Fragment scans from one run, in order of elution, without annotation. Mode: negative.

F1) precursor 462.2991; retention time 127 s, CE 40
78.9577  91
140.0107  22
152.9946  4
196.0374  23
265.2532  12
462.2987  100

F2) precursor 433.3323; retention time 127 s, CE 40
59.0126  94
273.8537  55
292.0716  44
301.7902  57
433.3319  100

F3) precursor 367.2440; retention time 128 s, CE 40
51.1869  47
247.2344  53
301.7837  100

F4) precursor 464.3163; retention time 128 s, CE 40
59.0127  8
78.9577  100
140.0104  25
183.9201  6
231.1440  7
301.7975  8
403.2621  14
464.3147  93

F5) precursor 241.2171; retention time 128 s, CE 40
53.9151  5
241.2169  100

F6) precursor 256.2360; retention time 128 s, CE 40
56.1281  5
182.5901  6
256.2359  100

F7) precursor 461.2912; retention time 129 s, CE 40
59.0125  100
161.8338  15
186.9215  18
195.8353  14
203.1251  16
301.7933  32
457.5551  19

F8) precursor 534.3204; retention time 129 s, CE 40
57.0279  15
59.0127  29
75.9585  13
78.9581  23
115.0386  100
158.1529  13
347.3192  16

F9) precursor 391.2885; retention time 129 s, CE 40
59.0125  100

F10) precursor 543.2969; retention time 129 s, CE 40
59.0125  100
301.7990  35
385.6849  22
484.8006  23

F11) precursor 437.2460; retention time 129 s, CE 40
70.2423  52
107.3185  53
217.8367  47
247.2758  51
301.7965  100
336.4329  56

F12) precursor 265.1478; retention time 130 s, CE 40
62.0608  5
96.9589  100
167.9175  5
202.2384  5
216.0342  6
265.1480  100

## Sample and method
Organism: Homo sapiens; Rickettsia parkeri
Acquired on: Thermo Q Exactive HF hybrid Orbitrap
Study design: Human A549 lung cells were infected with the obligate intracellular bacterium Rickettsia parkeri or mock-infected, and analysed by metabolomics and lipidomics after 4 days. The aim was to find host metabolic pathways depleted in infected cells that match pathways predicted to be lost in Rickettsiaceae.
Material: A549 cells
Strain: A549
Time: 4 days
Treatment: Rickettsia parkeri infection
Study: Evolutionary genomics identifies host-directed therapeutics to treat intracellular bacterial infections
